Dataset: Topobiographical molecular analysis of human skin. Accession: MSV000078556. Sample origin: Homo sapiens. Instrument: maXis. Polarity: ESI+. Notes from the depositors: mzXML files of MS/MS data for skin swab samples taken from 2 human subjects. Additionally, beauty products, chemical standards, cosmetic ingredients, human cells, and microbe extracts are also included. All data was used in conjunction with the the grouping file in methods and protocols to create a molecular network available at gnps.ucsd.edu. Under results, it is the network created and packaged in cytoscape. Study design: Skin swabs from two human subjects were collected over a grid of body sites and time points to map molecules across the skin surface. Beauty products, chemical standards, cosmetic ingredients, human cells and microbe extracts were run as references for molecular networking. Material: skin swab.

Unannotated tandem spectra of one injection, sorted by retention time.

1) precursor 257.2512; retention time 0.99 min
M/Z;Rel. Int.
99.082;671
103.074;877
109.066;356
113.034;356
117.090;507
125.097;603
131.105;356
135.115;1000
143.108;356
163.070;329
167.037;356
167.142;630
173.150;315
181.159;507
187.164;616
215.199;520
219.211;452
239.147;479

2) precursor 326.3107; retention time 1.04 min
M/Z;Rel. Int.
103.076;67
105.032;45
123.117;38
137.130;38
147.041;36
171.171;36
181.154;38
201.184;36
213.159;41
249.257;49
267.268;266
268.272;53
269.037;41
285.277;1000
286.279;283
287.288;41
303.287;224
304.286;75

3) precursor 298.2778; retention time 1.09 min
M/Z;Rel. Int.
109.097;46
111.081;42
115.076;46
155.178;46
157.079;46
174.002;46
177.092;82
187.165;46
201.177;68
219.193;44
221.223;72
224.112;46
239.078;60
239.235;191
240.241;60
257.247;1000
258.250;197
275.259;157

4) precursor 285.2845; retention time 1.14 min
M/Z;Rel. Int.
93.066;366
97.102;464
103.074;1000
111.114;482
115.072;304
117.089;973
121.101;652
125.095;357
145.120;482
167.143;482
173.154;313
177.161;331
178.173;384
181.158;652
187.171;304
201.183;384
215.197;554
216.198;322

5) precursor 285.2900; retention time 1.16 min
M/Z;Rel. Int.
95.086;321
103.074;1000
109.101;321
117.091;432
121.100;309
125.095;432
129.126;309
135.115;432
145.121;482
149.131;432
159.138;370
163.145;407
187.166;407
205.183;555
215.198;901
240.241;346
243.231;383
247.245;444

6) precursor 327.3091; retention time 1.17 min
M/Z;Rel. Int.
98.983;33
110.104;33
111.083;39
117.092;38
137.129;31
145.129;46
181.053;31
193.200;39
205.192;33
250.254;69
267.267;516
268.273;52
285.278;1000
285.793;38
286.281;224
303.288;164
304.291;33
311.255;34

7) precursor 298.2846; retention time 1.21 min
M/Z;Rel. Int.
103.078;79
129.086;79
135.111;90
159.133;76
167.101;90
169.192;79
173.158;79
195.170;76
201.182;76
239.237;279
240.241;90
256.230;79
257.245;1000
258.247;200
274.112;76
275.257;293
276.263;97
281.174;72

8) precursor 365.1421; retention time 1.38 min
M/Z;Rel. Int.
115.044;275
118.065;462
125.107;220
137.024;220
143.070;220
155.176;253
159.093;330
183.095;385
188.069;550
189.078;352
205.098;1000
236.090;220
243.085;220
248.079;242
249.098;539
295.183;231
296.698;253
305.110;231

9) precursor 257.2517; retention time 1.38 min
M/Z;Rel. Int.
103.073;1000
111.114;289
117.090;798
121.098;316
125.093;307
131.105;377
135.116;588
139.110;737
145.122;491
174.154;272
183.173;246
187.169;289
201.185;333
215.195;456
219.210;316
237.225;298
239.144;289
255.234;307

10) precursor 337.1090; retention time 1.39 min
M/Z;Rel. Int.
151.104;1000
181.079;769
188.073;846
192.996;730
250.134;923
251.050;769
261.000;730
261.061;730
272.174;961
291.041;769
294.163;808
299.093;961
310.061;769
334.167;730
335.116;500

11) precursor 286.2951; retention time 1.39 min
M/Z;Rel. Int.
95.083;618
97.100;544
103.074;412
109.101;368
111.115;515
117.091;559
121.100;559
125.093;618
135.116;632
149.132;515
151.033;382
187.169;926
191.168;500
195.173;706
201.184;1000
215.203;544
229.212;485
247.238;500

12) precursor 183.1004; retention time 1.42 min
M/Z;Rel. Int.
97.968;107
113.061;47
122.101;40
123.042;81
125.980;40
126.971;45
127.974;49
133.027;45
139.077;41
139.962;68
141.959;79
143.995;64
159.969;81
161.053;43
164.077;45
165.085;115
181.079;90
183.097;1000

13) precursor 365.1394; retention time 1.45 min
M/Z;Rel. Int.
117.051;81
156.979;67
183.096;44
188.069;201
235.104;64
244.102;94
259.038;84
284.826;67
309.039;64
312.660;74
346.202;77
351.176;74
365.134;1000

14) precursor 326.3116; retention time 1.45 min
M/Z;Rel. Int.
101.058;61
123.117;75
175.000;58
191.184;63
197.969;56
201.185;58
202.190;75
227.194;83
229.224;58
265.250;90
267.265;153
268.262;61
285.030;73
285.276;1000
286.281;231
287.279;70
303.289;187
304.292;56

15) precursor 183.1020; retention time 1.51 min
M/Z;Rel. Int.
97.968;1000
99.076;600
109.066;445
109.097;467
123.082;689
137.056;467
141.960;467
145.051;578
149.043;689
149.133;445
151.040;445
156.113;467
159.967;534
160.970;445
165.084;622
167.106;445
174.122;534
181.026;511

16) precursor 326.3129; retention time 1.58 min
M/Z;Rel. Int.
95.084;40
102.056;33
109.099;35
111.116;63
125.132;33
133.085;45
143.104;38
180.182;42
201.182;35
261.241;37
265.249;40
267.268;233
285.277;1000
286.137;35
286.281;158
287.287;37
303.289;193
304.290;108

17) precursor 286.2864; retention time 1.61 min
M/Z;Rel. Int.
96.085;792
103.075;1000
109.099;509
111.079;453
117.090;472
135.115;698
139.106;566
140.120;415
145.120;811
149.131;679
151.141;415
159.136;453
187.172;623
205.197;434
211.193;453
216.208;509
243.233;453
265.259;491

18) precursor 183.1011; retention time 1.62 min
M/Z;Rel. Int.
95.049;101
97.967;202
105.069;72
112.030;104
125.060;124
135.082;78
137.058;137
141.056;72
141.955;195
142.026;75
146.018;81
149.091;75
154.059;75
157.974;72
165.051;75
165.088;81
181.084;72
183.098;1000

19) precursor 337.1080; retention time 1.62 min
M/Z;Rel. Int.
139.150;588
163.972;647
177.044;735
181.080;618
183.094;441
190.993;559
198.069;706
204.068;735
207.090;676
211.997;559
335.159;1000
335.207;559

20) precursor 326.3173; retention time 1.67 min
M/Z;Rel. Int.
98.100;70
103.076;59
123.112;54
137.127;63
155.176;59
164.146;54
183.095;94
209.194;82
237.047;61
249.258;101
265.252;82
267.264;258
268.278;75
285.277;1000
286.279;188
287.290;96
303.285;204
304.290;92

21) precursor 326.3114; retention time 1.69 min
M/Z;Rel. Int.
95.085;44
109.097;31
123.114;44
125.095;36
174.149;29
181.156;29
187.170;58
201.182;31
209.188;39
215.197;33
249.257;33
267.269;124
268.273;94
285.277;1000
286.280;179
287.286;48
303.290;167
304.295;47

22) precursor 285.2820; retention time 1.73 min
M/Z;Rel. Int.
103.075;1000
107.084;395
117.090;558
118.094;384
121.100;372
125.093;523
131.108;465
139.111;500
149.131;582
153.128;430
159.136;605
177.161;535
187.169;582
215.201;803
229.212;442
247.241;500
265.250;372
283.146;535

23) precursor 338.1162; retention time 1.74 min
M/Z;Rel. Int.
97.967;833
105.034;917
118.088;959
120.073;917
142.014;833
181.086;542
182.082;1000
183.097;959
195.081;792
206.096;792
250.156;917
257.090;875
257.247;875
331.219;792

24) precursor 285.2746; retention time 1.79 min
M/Z;Rel. Int.
97.100;98
103.074;197
107.081;78
111.114;66
125.097;112
135.113;83
139.112;70
145.121;79
163.146;78
192.176;74
201.182;96
215.199;91
243.229;85
247.236;85
265.252;74
283.110;95
283.147;89
285.277;1000

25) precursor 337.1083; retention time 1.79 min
M/Z;Rel. Int.
139.070;656
181.081;1000
192.072;656
202.085;688
247.253;594
249.016;594
285.143;688
318.140;594
320.186;594
321.099;594
335.123;500

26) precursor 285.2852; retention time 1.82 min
M/Z;Rel. Int.
97.100;288
103.076;1000
107.081;252
109.097;379
121.100;279
125.132;270
135.114;361
139.112;478
145.121;324
153.124;270
159.136;351
163.147;387
195.171;324
201.184;297
219.194;333
261.241;279
283.111;270
283.145;487

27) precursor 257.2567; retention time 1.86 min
M/Z;Rel. Int.
103.074;1000
109.100;681
125.131;530
131.106;470
133.085;758
135.116;651
139.111;758
149.131;651
159.137;606
163.150;894
167.143;667
173.153;530
195.181;485
201.184;772
213.915;772
219.208;530
239.149;939
255.116;530

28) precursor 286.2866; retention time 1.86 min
M/Z;Rel. Int.
103.074;1000
117.090;337
121.100;435
125.095;619
131.106;663
135.116;402
159.137;326
164.158;293
167.146;293
188.169;402
191.175;478
195.174;435
215.196;424
219.194;380
229.216;478
243.225;435
247.236;337
284.113;326

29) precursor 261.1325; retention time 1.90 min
M/Z;Rel. Int.
115.053;42
115.086;29
121.079;24
130.084;27
142.066;24
145.072;65
156.076;27
159.011;25
170.061;39
188.069;107
205.118;24
229.107;24
241.111;24
243.066;24
245.128;25
259.120;33
259.251;28
261.129;1000

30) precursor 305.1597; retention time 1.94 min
M/Z;Rel. Int.
104.076;454
105.034;418
114.065;382
120.082;436
133.027;400
137.058;1000
165.054;363
187.108;473
205.117;563
206.095;400
207.133;400
210.217;418
213.089;418
263.902;436
285.276;509
286.286;690
303.076;382
303.157;418

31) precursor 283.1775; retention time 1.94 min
M/Z;Rel. Int.
95.084;329
97.059;430
109.102;329
112.129;393
117.090;798
133.083;393
139.111;1000
163.146;468
167.137;646
177.105;519
187.165;443
201.182;658
202.186;316
209.195;329
215.193;316
256.153;316
277.055;316
281.131;354

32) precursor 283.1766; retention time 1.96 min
M/Z;Rel. Int.
103.075;709
109.105;455
111.127;455
112.078;436
113.097;400
117.091;436
121.098;418
123.046;473
163.032;400
183.199;491
191.166;436
215.198;1000
223.090;927
243.233;527
247.241;546
265.144;527
265.252;836
281.132;855

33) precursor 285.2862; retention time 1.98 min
M/Z;Rel. Int.
103.075;950
125.100;483
133.084;617
139.110;617
141.134;400
149.111;434
149.135;600
153.133;467
163.151;633
167.139;517
172.139;400
177.110;434
187.170;434
205.195;483
229.211;517
248.228;417
255.127;417
283.151;1000

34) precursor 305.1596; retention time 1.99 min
M/Z;Rel. Int.
123.116;44
137.059;286
139.064;51
153.063;46
156.083;40
161.063;42
184.980;44
199.064;42
204.040;44
235.138;49
239.062;40
265.018;44
282.961;42
285.274;58
286.276;49
288.182;47
303.288;98
305.156;1000

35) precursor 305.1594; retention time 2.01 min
M/Z;Rel. Int.
110.073;68
118.066;81
121.014;62
122.036;59
137.059;292
151.036;111
159.038;57
159.091;57
160.080;70
190.112;57
195.176;73
211.080;73
261.138;54
262.158;57
266.204;70
299.152;62
303.182;84
305.156;1000

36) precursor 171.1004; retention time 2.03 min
M/Z;Rel. Int.
97.058;114
109.025;72
110.028;63
111.008;81
112.051;87
125.097;108
125.987;93
126.064;84
139.034;84
141.052;187
146.987;63
150.050;69
151.073;69
155.105;111
167.101;66
169.050;452
169.085;72
171.098;1000

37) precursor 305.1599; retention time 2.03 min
M/Z;Rel. Int.
94.040;108
102.058;99
122.035;169
130.086;127
131.054;99
133.085;99
137.059;1000
152.060;169
169.062;117
183.070;108
213.092;99
249.097;108
257.990;99
273.108;155
285.280;174
297.133;113
303.150;108
303.292;136

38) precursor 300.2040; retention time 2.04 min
M/Z;Rel. Int.
94.039;165
109.059;98
121.103;114
132.936;98
133.086;134
137.058;205
197.083;110
197.127;157
233.069;102
239.231;165
257.247;1000
258.246;232
273.113;130
275.257;232
283.171;291
284.180;161
285.279;130
286.147;98

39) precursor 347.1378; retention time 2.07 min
M/Z;Rel. Int.
95.012;100
108.044;69
110.036;143
125.059;211
127.087;62
139.036;104
140.043;88
153.055;128
154.062;302
155.033;97
155.067;71
163.045;126
185.079;1000
186.081;195
187.082;67
193.046;78
327.085;76
345.209;93

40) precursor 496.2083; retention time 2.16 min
M/Z;Rel. Int.
110.033;116
125.060;157
126.072;77
145.049;80
153.052;217
154.060;104
185.080;1000
194.080;83
207.062;74
209.078;193
227.091;199
228.094;98
252.094;83
281.104;312
299.106;83
347.129;160
405.662;89
416.226;113

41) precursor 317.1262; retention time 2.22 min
M/Z;Rel. Int.
149.058;338
171.097;1000
172.104;93
182.057;81
185.078;112
194.055;215
195.063;119
197.080;219
209.079;285
219.100;127
221.080;83
223.094;95
227.091;144
236.101;79
251.090;127
253.108;123
263.090;257
281.098;210

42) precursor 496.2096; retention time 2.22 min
M/Z;Rel. Int.
115.041;90
125.059;110
133.050;92
145.051;92
153.053;220
154.059;182
178.061;99
185.078;1000
186.084;88
209.081;160
227.092;147
251.089;152
263.090;94
281.101;279
299.112;97
317.120;141
347.132;99
348.138;132

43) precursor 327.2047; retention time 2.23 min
M/Z;Rel. Int.
98.983;81
107.047;98
109.099;98
133.084;328
136.075;100
177.113;144
201.184;79
205.202;115
215.200;77
267.268;218
283.174;117
285.277;1000
286.279;256
287.281;77
303.286;170
304.291;93
311.112;91
325.158;156

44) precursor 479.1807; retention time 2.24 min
M/Z;Rel. Int.
125.059;169
166.060;157
170.054;153
178.061;176
182.056;199
185.077;628
194.059;153
209.079;912
221.077;253
227.090;632
228.091;230
236.065;241
251.088;192
263.089;180
281.100;1000
299.108;310
311.110;146
312.116;142

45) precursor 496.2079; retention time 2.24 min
M/Z;Rel. Int.
115.036;134
125.059;156
133.048;128
139.037;105
153.054;304
154.059;128
167.068;116
170.056;105
179.033;99
185.079;1000
209.079;136
227.092;179
251.121;179
281.101;193
299.106;216
317.121;222
347.137;125
491.992;97

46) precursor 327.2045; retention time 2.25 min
M/Z;Rel. Int.
97.105;118
101.054;102
107.048;130
123.114;102
127.149;183
129.101;102
133.084;443
136.078;122
182.055;102
221.138;106
255.108;102
267.273;179
283.171;138
285.278;1000
286.279;154
312.126;195
325.163;179
327.200;236

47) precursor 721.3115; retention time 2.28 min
M/Z;Rel. Int.
153.055;188
185.079;1000
186.082;179
197.077;171
197.124;179
209.080;278
227.087;363
228.100;167
243.130;979
245.182;209
251.089;222
281.102;124
299.109;158
317.119;363
347.131;342
441.156;141
501.154;269
532.097;137

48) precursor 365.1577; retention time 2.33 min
M/Z;Rel. Int.
118.062;198
129.106;218
139.054;228
143.101;198
152.076;208
167.066;218
169.119;208
231.095;208
280.164;218
289.097;218
290.017;198
300.002;208
304.169;376
305.151;307
329.203;238
357.203;257
363.160;1000
363.208;426

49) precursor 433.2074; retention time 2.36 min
M/Z;Rel. Int.
120.080;365
137.019;333
153.053;460
177.039;318
185.100;381
209.080;1000
213.113;349
226.114;397
239.139;365
243.128;397
251.125;888
272.180;349
282.105;349
317.116;397
324.076;333
404.162;397
415.244;381
417.181;333

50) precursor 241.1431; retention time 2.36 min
M/Z;Rel. Int.
84.041;92
109.101;109
123.081;118
129.065;168
131.083;105
132.101;441
137.026;118
141.066;151
163.108;97
168.043;97
188.127;109
195.117;122
197.128;769
198.137;126
207.139;97
223.133;160
239.125;214
241.141;1000

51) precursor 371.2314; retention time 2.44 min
M/Z;Rel. Int.
101.056;91
103.053;110
132.105;95
133.085;1000
169.081;99
171.108;103
177.111;726
178.115;145
283.174;137
308.154;137
309.192;110
317.099;103
327.204;114
328.211;289
343.698;106
351.184;114
365.154;95
371.226;547

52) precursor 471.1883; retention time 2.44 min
M/Z;Rel. Int.
105.069;75
171.046;99
198.067;75
209.080;146
243.084;133
252.094;75
283.113;167
283.153;262
284.151;92
285.158;88
293.099;112
313.072;78
356.735;82
421.230;82
456.118;78
468.237;105
469.167;197
471.184;1000

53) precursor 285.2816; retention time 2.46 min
M/Z;Rel. Int.
103.075;174
109.103;156
111.081;168
111.118;134
125.097;174
153.127;195
163.071;189
163.146;140
167.069;329
195.101;201
201.182;162
209.115;137
213.109;314
229.212;192
265.138;229
265.262;156
283.115;457
283.150;1000

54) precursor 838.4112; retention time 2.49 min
M/Z;Rel. Int.
129.061;111
175.068;115
228.136;111
239.179;115
285.186;145
313.146;120
318.125;141
372.172;111
399.232;158
409.191;141
422.160;120
445.205;115
467.188;154
483.254;120
528.192;124
693.375;115
710.372;175
838.404;1000

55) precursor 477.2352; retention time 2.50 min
M/Z;Rel. Int.
110.074;52
132.055;42
133.050;36
144.064;38
169.052;40
205.067;42
221.075;38
233.154;42
261.118;40
263.034;36
279.058;38
281.129;38
293.107;43
329.084;38
356.119;40
457.255;40
475.716;40
477.231;1000

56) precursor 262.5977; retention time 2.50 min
M/Z;Rel. Int.
104.951;203
119.083;374
145.099;195
159.115;285
169.081;203
171.113;219
179.111;195
183.092;187
189.064;195
189.129;211
191.139;187
193.086;342
209.145;195
225.116;260
227.072;219
245.233;228
247.133;415
251.084;1000

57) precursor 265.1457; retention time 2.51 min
M/Z;Rel. Int.
99.038;210
103.051;241
105.069;352
111.042;265
115.055;241
129.069;284
143.093;284
159.079;234
163.111;222
173.094;247
187.109;358
193.084;1000
201.126;370
209.118;259
211.111;278
227.122;271
229.121;852
247.132;401

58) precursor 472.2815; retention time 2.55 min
M/Z;Rel. Int.
111.044;118
133.083;118
151.095;121
173.075;75
221.134;78
302.213;78
323.099;81
327.650;106
367.198;121
411.216;102
433.179;78
445.455;75
454.022;93
455.247;1000
456.251;317
457.258;152
468.476;81
472.278;90

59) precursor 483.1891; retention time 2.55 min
M/Z;Rel. Int.
137.060;307
161.060;91
194.066;95
222.062;108
225.076;88
239.127;98
283.153;108
297.105;115
303.085;118
311.168;101
315.118;98
323.142;135
350.164;88
414.143;91
441.703;91
470.789;88
480.768;95
483.184;1000

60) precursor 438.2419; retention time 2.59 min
M/Z;Rel. Int.
123.048;102
130.107;98
132.103;227
143.113;94
181.128;86
199.030;86
207.099;86
211.126;86
250.052;94
263.076;94
269.040;90
347.112;102
384.198;110
390.278;94
396.219;98
428.182;90
429.195;94
438.239;1000

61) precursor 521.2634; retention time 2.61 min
M/Z;Rel. Int.
113.074;28
137.110;26
189.085;32
193.090;37
198.985;26
211.092;107
219.048;28
271.113;102
279.114;46
313.040;27
337.103;34
388.203;27
498.487;30
500.651;28
501.577;32
502.129;32
510.261;37
521.256;1000

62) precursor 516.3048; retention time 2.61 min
M/Z;Rel. Int.
133.086;52
133.105;38
158.102;43
195.087;40
261.134;109
262.136;41
267.148;74
271.113;139
272.114;46
287.144;40
305.157;60
337.103;57
349.189;51
411.225;51
499.274;1000
500.279;354
501.277;98
516.300;388

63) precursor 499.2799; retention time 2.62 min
M/Z;Rel. Int.
133.084;241
137.060;293
155.070;264
177.109;107
181.064;98
211.072;104
214.124;147
239.142;114
261.136;176
271.096;296
298.118;111
305.164;150
411.217;117
425.738;101
425.853;101
455.244;127
497.236;202
499.274;1000

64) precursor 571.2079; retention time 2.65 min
M/Z;Rel. Int.
181.048;1000
181.088;62
182.051;83
183.055;75
187.073;75
219.100;89
239.085;73
241.068;104
253.107;67
257.143;60
283.147;69
309.124;60
319.118;189
337.126;150
338.131;94
343.100;233
344.102;83
569.193;119

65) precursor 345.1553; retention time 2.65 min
M/Z;Rel. Int.
105.033;225
119.082;59
121.062;54
124.053;52
152.063;57
153.092;76
157.077;54
161.060;59
163.075;295
173.055;57
181.050;71
185.164;121
187.168;54
213.159;61
249.057;54
309.108;83
343.151;59
345.150;1000

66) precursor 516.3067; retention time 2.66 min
M/Z;Rel. Int.
133.084;107
161.060;74
175.094;71
190.082;71
247.102;83
257.132;101
279.123;130
283.074;83
286.126;74
309.126;74
349.160;71
417.898;89
455.247;98
499.272;1000
500.280;275
506.003;89
514.577;74
516.299;272

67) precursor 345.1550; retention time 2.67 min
M/Z;Rel. Int.
105.032;110
106.037;71
135.078;46
163.074;240
185.162;99
190.084;80
205.103;48
211.072;101
213.157;112
219.086;49
227.092;77
245.187;55
291.101;62
305.095;49
309.105;48
327.109;75
329.103;49
345.151;1000

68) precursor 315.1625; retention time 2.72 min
M/Z;Rel. Int.
91.053;80
105.033;157
107.048;86
115.053;91
120.080;314
149.058;224
151.039;108
155.081;77
157.066;84
211.074;378
212.080;126
215.081;106
225.089;190
237.088;197
279.135;1000
280.142;188
297.144;100
315.167;80

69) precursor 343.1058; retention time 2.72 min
M/Z;Rel. Int.
105.032;208
127.037;107
153.095;88
156.081;82
163.075;286
164.081;129
181.049;1000
181.146;91
182.055;126
199.057;214
213.158;132
238.147;85
267.064;104
283.071;82
325.092;305
327.086;113
341.146;116
341.195;145

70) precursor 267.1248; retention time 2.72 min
M/Z;Rel. Int.
115.053;169
116.061;80
128.060;64
129.066;57
142.076;61
144.054;56
145.064;74
187.071;154
189.091;85
203.140;70
204.077;59
216.078;57
219.103;65
221.118;57
231.101;74
249.112;1000
250.115;198
265.140;69

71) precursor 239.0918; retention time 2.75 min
M/Z;Rel. Int.
96.085;16
99.040;28
101.058;18
103.054;37
120.080;155
121.083;34
123.075;22
159.082;29
166.085;57
174.067;17
177.089;20
189.090;41
192.101;141
193.103;18
219.100;117
219.134;16
223.045;18
239.088;1000

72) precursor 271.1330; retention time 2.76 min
M/Z;Rel. Int.
116.068;88
129.054;71
141.995;68
153.065;71
161.060;76
183.077;68
193.119;105
198.103;71
205.092;71
229.215;96
233.067;105
249.057;74
250.164;68
251.079;102
253.225;74
264.135;71
269.169;159
271.129;1000

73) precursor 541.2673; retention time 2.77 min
M/Z;Rel. Int.
106.045;58
133.092;58
159.075;56
174.052;53
181.048;329
183.081;53
189.097;72
199.062;65
210.114;58
219.101;53
268.118;56
281.101;56
323.147;70
346.183;60
498.980;58
509.983;53
539.264;128
541.261;1000

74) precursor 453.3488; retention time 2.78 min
M/Z;Rel. Int.
91.056;295
96.077;308
109.024;359
114.091;1000
120.080;308
153.054;654
155.068;552
156.071;308
181.046;757
182.047;513
200.061;295
209.167;526
227.092;833
239.088;693
323.221;423
435.333;475
451.150;308
451.234;410
